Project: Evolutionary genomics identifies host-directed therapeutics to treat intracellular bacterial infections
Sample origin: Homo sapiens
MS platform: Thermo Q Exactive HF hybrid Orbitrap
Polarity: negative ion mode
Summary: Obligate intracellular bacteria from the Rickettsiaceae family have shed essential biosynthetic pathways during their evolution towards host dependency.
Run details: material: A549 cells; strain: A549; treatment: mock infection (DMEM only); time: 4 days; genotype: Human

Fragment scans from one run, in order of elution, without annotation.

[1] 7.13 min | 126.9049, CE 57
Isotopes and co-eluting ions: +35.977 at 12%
m/z,Abundance
69.0822,0.01
126.9049,1.00

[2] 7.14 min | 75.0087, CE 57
m/z,Abundance
72.9931,0.06
75.0087,1.00

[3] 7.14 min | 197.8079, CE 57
m/z,Abundance
160.8421,0.37
162.8391,1.00
197.8079,0.76

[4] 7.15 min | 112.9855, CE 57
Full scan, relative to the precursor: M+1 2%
m/z,Abundance
68.9957,1.00
112.9857,0.04

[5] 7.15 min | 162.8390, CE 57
m/z,Abundance
162.7995,0.01
162.8391,1.00
162.8633,0.01
162.8711,0.01
162.8854,0.01

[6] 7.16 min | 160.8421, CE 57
m/z,Abundance
160.8033,0.01
160.8421,1.00
160.8667,0.01
160.8736,0.01
160.8884,0.01

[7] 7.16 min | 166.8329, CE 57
m/z,Abundance
65.7904,0.02
68.9962,0.03
71.4317,0.02
73.9442,0.02
166.8333,1.00

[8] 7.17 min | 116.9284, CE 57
m/z,Abundance
73.0295,0.28
99.0087,0.02
99.9258,0.71
104.9167,0.02
116.9285,1.00

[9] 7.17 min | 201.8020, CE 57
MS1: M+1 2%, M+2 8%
m/z,Abundance
164.8361,1.00
166.8332,0.32
201.8021,0.84

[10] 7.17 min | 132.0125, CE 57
m/z,Abundance
53.4197,0.88
53.4684,0.84
53.9693,0.86
72.1334,1.00
102.6367,0.89
104.0320,0.86

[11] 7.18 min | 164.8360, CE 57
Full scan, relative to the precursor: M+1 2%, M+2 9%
m/z,Abundance
164.8036,0.01
164.8103,0.01
164.8361,1.00
164.8744,0.01

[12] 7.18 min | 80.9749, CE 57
m/z,Abundance
70.5588,0.80
73.6703,1.00
78.3928,0.80

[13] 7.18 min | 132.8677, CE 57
m/z,Abundance
92.0081,0.01
132.8678,1.00

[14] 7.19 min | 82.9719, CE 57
m/z,Abundance
71.1678,1.00

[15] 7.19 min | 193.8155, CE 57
m/z,Abundance
158.8466,1.00
193.8155,0.49

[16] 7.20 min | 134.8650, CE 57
m/z,Abundance
72.9421,0.01
134.8653,1.00

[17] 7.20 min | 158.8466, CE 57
m/z,Abundance
50.9340,0.01
83.9887,0.01
97.0666,0.01
148.9948,0.01
158.8467,1.00

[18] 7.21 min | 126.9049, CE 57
m/z,Abundance
126.8816,0.07
126.9049,1.00
126.9326,0.01

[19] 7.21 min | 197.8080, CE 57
m/z,Abundance
160.8421,0.34
162.8391,1.00
197.8080,0.53

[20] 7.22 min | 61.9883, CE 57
m/z,Abundance
61.9883,1.00

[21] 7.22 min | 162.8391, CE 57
m/z,Abundance
162.7967,0.01
162.8392,1.00
162.8722,0.02

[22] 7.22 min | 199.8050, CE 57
m/z,Abundance
162.8391,0.83
164.8361,0.75
199.8051,1.00

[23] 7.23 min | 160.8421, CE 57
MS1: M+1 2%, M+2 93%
m/z,Abundance
160.7986,0.01
160.8421,1.00
160.8758,0.02

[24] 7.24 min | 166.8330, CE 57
m/z,Abundance
50.9158,0.02
51.7411,0.02
59.1079,0.02
78.4681,0.02
80.1374,0.02
85.1028,0.02
102.7015,0.02
111.3800,0.02
150.3437,0.02
166.8334,1.00

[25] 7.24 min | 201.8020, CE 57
m/z,Abundance
164.8362,1.00
166.8331,0.31
184.8761,0.03
201.8021,0.79

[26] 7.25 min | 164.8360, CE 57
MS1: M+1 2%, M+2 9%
m/z,Abundance
164.8025,0.02
164.8362,1.00
164.8793,0.01

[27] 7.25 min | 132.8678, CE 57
m/z,Abundance
56.0806,0.01
91.8871,0.01
132.8678,1.00

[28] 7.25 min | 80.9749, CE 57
m/z,Abundance
53.1272,1.00

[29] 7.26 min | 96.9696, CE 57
m/z,Abundance
78.9591,1.00
96.9698,0.11

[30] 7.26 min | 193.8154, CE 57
m/z,Abundance
158.8466,1.00
193.8155,0.58

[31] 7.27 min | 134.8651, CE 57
m/z,Abundance
134.8365,0.01
134.8653,1.00
134.8976,0.01

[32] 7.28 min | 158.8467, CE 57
m/z,Abundance
55.6415,0.01
158.8467,1.00

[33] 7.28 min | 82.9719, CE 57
m/z,Abundance
53.3561,0.91
59.8122,1.00
62.5542,0.92
71.3538,0.89
75.3249,0.87

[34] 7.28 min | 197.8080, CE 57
m/z,Abundance
160.8421,0.39
162.8391,1.00
197.8080,0.92

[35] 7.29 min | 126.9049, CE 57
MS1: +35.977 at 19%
m/z,Abundance
64.0431,0.01
103.9237,0.01
108.8457,0.01
126.9049,1.00

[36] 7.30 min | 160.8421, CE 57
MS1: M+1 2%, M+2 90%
m/z,Abundance
160.8007,0.02
160.8421,1.00
160.8742,0.02
160.8891,0.01

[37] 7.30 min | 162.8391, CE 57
m/z,Abundance
162.8069,0.01
162.8391,1.00
162.8799,0.02

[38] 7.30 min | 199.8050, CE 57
m/z,Abundance
162.8391,1.00
164.8361,0.89
199.8050,0.97

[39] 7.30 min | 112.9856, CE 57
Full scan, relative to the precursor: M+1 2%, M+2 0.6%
m/z,Abundance
68.9957,1.00
112.9857,0.04

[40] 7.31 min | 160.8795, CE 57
m/z,Abundance
160.8053,0.01
160.8421,1.00

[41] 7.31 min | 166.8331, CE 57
m/z,Abundance
62.7281,0.01
103.1479,0.02
126.3559,0.01
126.6368,0.02
126.7085,0.02
166.8332,1.00

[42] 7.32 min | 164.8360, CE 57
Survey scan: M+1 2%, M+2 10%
m/z,Abundance
164.8032,0.02
164.8102,0.01
164.8362,1.00
164.8783,0.02

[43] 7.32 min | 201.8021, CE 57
m/z,Abundance
164.8361,1.00
166.8332,0.33
184.8764,0.06
201.8022,0.66

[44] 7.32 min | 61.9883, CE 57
m/z,Abundance
51.0200,0.01
54.9127,0.01
61.9883,1.00

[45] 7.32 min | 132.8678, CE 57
m/z,Abundance
56.0822,0.01
92.9968,0.01
104.9240,0.01
132.8678,1.00

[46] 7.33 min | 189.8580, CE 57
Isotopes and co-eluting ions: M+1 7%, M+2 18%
m/z,Abundance
61.9882,0.35
141.8680,0.02
143.8651,1.00
146.0466,0.03
161.8759,0.46
189.8581,0.15

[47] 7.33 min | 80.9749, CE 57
m/z,Abundance
67.4329,0.73
77.0214,1.00

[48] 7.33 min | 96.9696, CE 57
m/z,Abundance
78.9590,1.00
96.9693,0.11

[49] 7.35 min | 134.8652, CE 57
m/z,Abundance
134.8399,0.02
134.8653,1.00
134.8974,0.01

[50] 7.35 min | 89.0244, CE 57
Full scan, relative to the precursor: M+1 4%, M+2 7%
m/z,Abundance
50.1868,0.04
89.0244,1.00

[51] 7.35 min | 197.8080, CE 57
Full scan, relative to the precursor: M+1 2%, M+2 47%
m/z,Abundance
160.8421,0.38
162.8391,1.00
197.8080,0.72

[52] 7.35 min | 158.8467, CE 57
m/z,Abundance
158.8063,0.02
158.8466,1.00
158.8799,0.02

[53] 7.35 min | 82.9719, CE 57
m/z,Abundance
52.4230,0.95
61.5910,1.00
63.8170,0.87
66.1359,0.99
70.2542,0.92
81.0779,0.96

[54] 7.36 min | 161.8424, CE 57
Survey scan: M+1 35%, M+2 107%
m/z,Abundance
101.8785,0.02
125.8735,0.04
157.8634,0.05
161.8423,1.00

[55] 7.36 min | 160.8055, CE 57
m/z,Abundance
160.7997,0.01
160.8421,1.00
160.8736,0.02
160.8924,0.01

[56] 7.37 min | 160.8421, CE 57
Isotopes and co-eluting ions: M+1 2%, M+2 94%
m/z,Abundance
160.8097,0.02
160.8421,1.00
160.8834,0.02

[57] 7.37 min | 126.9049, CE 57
m/z,Abundance
66.0605,0.01
83.9943,0.01
118.0926,0.01
126.9049,1.00

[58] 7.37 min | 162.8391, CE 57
m/z,Abundance
162.7964,0.01
162.8391,1.00
162.8725,0.02

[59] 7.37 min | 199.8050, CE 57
m/z,Abundance
162.8391,0.99
164.8361,0.91
199.8051,1.00

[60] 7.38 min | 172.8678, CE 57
m/z,Abundance
58.9997,0.02
78.9591,0.06
96.9695,0.06
127.8703,0.04
128.8781,1.00
154.9479,0.05

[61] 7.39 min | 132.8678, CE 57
m/z,Abundance
56.0823,0.01
96.9699,0.01
132.8678,1.00

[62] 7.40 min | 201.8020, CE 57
m/z,Abundance
52.9955,0.02
86.8985,0.02
92.9967,0.02
136.9123,0.02
164.8362,1.00
166.8333,0.35
184.8767,0.07
201.8021,0.80

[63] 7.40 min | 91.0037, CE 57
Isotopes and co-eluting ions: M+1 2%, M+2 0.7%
m/z,Abundance
55.6992,1.00

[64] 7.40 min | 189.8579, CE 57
m/z,Abundance
61.9883,0.31
101.9519,0.04
116.0005,0.02
143.8651,1.00
146.0461,0.05
161.8758,0.47
168.1952,0.03
177.9527,0.02
189.8578,0.11

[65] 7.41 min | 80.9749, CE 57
m/z,Abundance
58.4359,0.92
59.9208,0.89
64.5856,0.95
74.2093,1.00

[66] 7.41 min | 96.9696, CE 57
m/z,Abundance
78.9591,1.00
96.9695,0.12

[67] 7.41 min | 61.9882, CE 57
m/z,Abundance
61.9883,1.00

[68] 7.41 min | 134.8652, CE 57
m/z,Abundance
134.8409,0.01
134.8653,1.00
134.8957,0.02

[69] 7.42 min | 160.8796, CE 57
m/z,Abundance
160.8017,0.02
160.8421,1.00
160.8669,0.01
160.8739,0.02
160.8898,0.01

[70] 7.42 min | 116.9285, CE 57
m/z,Abundance
51.9257,0.03
73.0294,0.30
99.9258,0.76
116.9285,1.00

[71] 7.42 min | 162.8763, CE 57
m/z,Abundance
162.8058,0.02
162.8391,1.00
162.8645,0.01
162.8817,0.01

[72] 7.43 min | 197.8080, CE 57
m/z,Abundance
61.9882,0.96
72.8987,0.76
73.0748,0.82
167.1849,0.82
182.1078,0.95
184.1662,1.00

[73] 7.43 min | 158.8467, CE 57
m/z,Abundance
65.2706,0.43
158.8461,1.00

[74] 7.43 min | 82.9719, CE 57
m/z,Abundance
53.9403,0.86
57.0521,0.90
59.8958,0.97
65.0655,0.96
69.0520,0.88
69.9812,0.92
70.9856,0.84
73.8970,0.99
78.0429,1.00
78.0946,0.82

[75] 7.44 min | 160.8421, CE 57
m/z,Abundance
53.5523,0.94
61.8636,0.98
74.8319,1.00

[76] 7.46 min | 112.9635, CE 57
m/z,Abundance
67.6235,0.10
68.9957,1.00
82.7471,0.09
84.9907,0.37

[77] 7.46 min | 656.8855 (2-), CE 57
m/z,Abundance
112.9855,1.00
180.9728,0.12
248.9605,0.51
316.9476,0.43
384.9355,0.19
452.9215,0.05

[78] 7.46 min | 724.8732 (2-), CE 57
m/z,Abundance
112.9855,1.00
180.9733,0.15
248.9604,0.41
316.9475,0.59
384.9357,0.29
452.9241,0.13
520.9116,0.07
588.8950,0.03
656.8824,0.02

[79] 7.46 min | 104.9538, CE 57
m/z,Abundance
54.0247,0.80
61.4376,1.00
76.9592,0.99

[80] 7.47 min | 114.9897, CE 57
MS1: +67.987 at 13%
m/z,Abundance
61.6892,0.87
79.0867,1.00
81.2412,0.86
87.5732,0.97
98.1991,0.92

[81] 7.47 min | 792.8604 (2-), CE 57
m/z,Abundance
112.9855,1.00
180.9731,0.09
248.9606,0.42
316.9475,0.55
384.9348,0.43
452.9227,0.23
520.9108,0.12
588.8960,0.07
656.8906,0.03
724.8683,0.02

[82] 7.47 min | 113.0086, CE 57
m/z,Abundance
56.2206,0.18
68.9957,1.00
79.2278,0.19
81.4122,0.22
84.9908,0.46
89.9198,0.20

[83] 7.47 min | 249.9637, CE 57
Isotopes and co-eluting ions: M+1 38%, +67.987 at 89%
m/z,Abundance
112.9855,1.00
113.9889,0.90
142.9194,0.06

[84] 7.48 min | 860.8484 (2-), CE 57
m/z,Abundance
180.9730,0.38
248.9606,0.71
316.9478,1.00
384.9353,0.80
452.9232,0.71
520.9097,0.43
588.8976,0.26
656.8859,0.13
724.8772,0.09
792.8571,0.09

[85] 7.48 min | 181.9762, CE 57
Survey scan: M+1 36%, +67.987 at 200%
m/z,Abundance
61.7820,0.12
74.8801,0.12
112.2166,0.13
112.9853,0.52
113.9889,1.00
119.3384,0.14
167.7153,0.13

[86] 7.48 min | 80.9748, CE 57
m/z,Abundance
52.1267,0.77
59.6240,0.86
65.0990,1.00

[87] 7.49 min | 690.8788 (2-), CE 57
m/z,Abundance
112.9855,1.00
180.9733,0.20
183.4523,0.04
219.1536,0.06
248.9604,0.38
316.9477,0.32
384.9354,0.22
452.9222,0.16
520.9107,0.09
588.8968,0.07

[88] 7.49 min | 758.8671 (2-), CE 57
m/z,Abundance
112.9855,1.00
180.9722,0.14
216.6202,0.07
216.6456,0.10
248.9604,0.33
316.9481,0.21
384.9364,0.14
452.9215,0.12
520.9082,0.15
588.8931,0.11

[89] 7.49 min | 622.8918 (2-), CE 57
m/z,Abundance
112.9855,1.00
130.7664,0.10
183.3240,0.10
210.3547,0.09
220.3655,0.20
220.3879,0.09
248.9611,0.44
316.9476,0.34
384.9334,0.12
1160.8878,0.12

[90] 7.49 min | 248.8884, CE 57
m/z,Abundance
112.9856,1.00
180.9732,0.02

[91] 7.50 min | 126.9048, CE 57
m/z,Abundance
70.1274,0.02
126.9049,1.00

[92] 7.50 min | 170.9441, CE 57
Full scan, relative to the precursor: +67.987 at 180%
m/z,Abundance
79.5760,0.13
102.9567,1.00
124.5125,0.14

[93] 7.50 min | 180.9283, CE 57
m/z,Abundance
112.9856,1.00

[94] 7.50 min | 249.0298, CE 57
m/z,Abundance
112.9856,1.00
180.9724,0.02

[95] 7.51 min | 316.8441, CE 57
m/z,Abundance
112.9856,1.00
180.9729,0.11

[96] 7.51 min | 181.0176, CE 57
m/z,Abundance
112.9856,1.00

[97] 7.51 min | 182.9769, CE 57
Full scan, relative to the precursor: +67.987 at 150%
m/z,Abundance
103.9611,0.25
112.9852,0.74
114.9896,1.00

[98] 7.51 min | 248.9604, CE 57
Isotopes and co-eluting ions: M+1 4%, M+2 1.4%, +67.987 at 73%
m/z,Abundance
112.9856,1.00
180.9735,0.02

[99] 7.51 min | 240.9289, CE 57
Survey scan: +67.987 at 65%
m/z,Abundance
60.2932,0.11
75.5660,0.14
85.3688,0.13
103.5801,0.12
104.9540,1.00
119.9441,0.12

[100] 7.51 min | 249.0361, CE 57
m/z,Abundance
112.9855,1.00
180.9730,0.02

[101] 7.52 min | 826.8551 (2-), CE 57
m/z,Abundance
180.9731,0.47
248.9605,1.00
316.9462,0.66
330.2176,0.09
384.9336,0.50
452.9223,0.48
520.9082,0.52
588.8951,0.40
656.8877,0.29
724.8739,0.28

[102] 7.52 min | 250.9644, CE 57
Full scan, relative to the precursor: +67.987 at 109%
m/z,Abundance
62.2846,0.08
83.5314,0.10
92.2217,0.08
95.6576,0.09
112.9856,0.87
113.9887,0.10
114.9898,1.00
165.4089,0.10
219.3539,0.08

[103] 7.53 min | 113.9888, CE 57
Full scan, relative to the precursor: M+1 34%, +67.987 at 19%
m/z,Abundance
56.9829,0.90
67.4589,0.99
73.6449,0.85
74.1769,1.00
78.4351,0.82
79.7890,0.77
106.1207,0.87

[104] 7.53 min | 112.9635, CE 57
m/z,Abundance
63.9456,0.72
68.9958,0.80
84.9908,1.00
109.8573,0.66

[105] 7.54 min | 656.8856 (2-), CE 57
m/z,Abundance
112.9856,1.00
180.9729,0.12
248.9605,0.74
316.9478,0.66
384.9352,0.25
452.9227,0.06

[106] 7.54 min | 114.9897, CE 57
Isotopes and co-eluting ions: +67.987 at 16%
m/z,Abundance
67.9919,1.00
77.7723,0.84

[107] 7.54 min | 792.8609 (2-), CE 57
m/z,Abundance
112.9856,1.00
180.9729,0.12
248.9604,0.30
316.9479,0.36
384.9353,0.32
452.9232,0.19
520.9106,0.08
588.8995,0.04
656.8892,0.03

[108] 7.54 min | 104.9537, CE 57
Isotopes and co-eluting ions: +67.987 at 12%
m/z,Abundance
93.1012,1.00

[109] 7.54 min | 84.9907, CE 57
m/z,Abundance
53.8953,0.86
54.9838,0.88
55.8992,1.00
56.0299,0.89
60.0485,0.99
62.9216,0.90
72.1034,0.79
77.0413,0.89

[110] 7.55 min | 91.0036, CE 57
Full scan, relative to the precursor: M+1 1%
m/z,Abundance
51.6600,0.71
51.7358,0.75
53.8857,0.93
83.9893,1.00
85.6964,0.83

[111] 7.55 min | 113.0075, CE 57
m/z,Abundance
68.9958,0.57
75.5579,0.30
84.9906,1.00

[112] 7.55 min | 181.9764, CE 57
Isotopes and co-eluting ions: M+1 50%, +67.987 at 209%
m/z,Abundance
67.3561,0.06
112.9856,0.50
113.9888,1.00
135.3249,0.07

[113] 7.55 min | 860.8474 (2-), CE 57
m/z,Abundance
180.9729,0.32
248.9606,0.62
316.9476,1.00
384.9354,0.83
452.9227,0.78
520.9114,0.39
588.8987,0.26
656.8835,0.17
724.8716,0.11
792.8598,0.08

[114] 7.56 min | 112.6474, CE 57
m/z,Abundance
62.6540,0.57
74.4682,0.70
84.9909,1.00
99.7998,0.58

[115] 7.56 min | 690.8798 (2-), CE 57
m/z,Abundance
112.9856,1.00
180.9730,0.19
219.1548,0.03
248.9606,0.38
316.9480,0.33
384.9351,0.22
452.9228,0.17
520.9103,0.11
588.9003,0.06
1313.9430,0.03

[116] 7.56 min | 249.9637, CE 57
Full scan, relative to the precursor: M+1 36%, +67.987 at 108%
m/z,Abundance
97.1214,0.03
112.9856,0.99
113.9890,1.00
180.9734,0.03
181.9774,0.05

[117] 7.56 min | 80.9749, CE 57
m/z,Abundance
52.0189,0.99
54.8611,0.93
60.2650,1.00

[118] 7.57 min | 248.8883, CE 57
m/z,Abundance
112.9856,1.00
180.9735,0.03
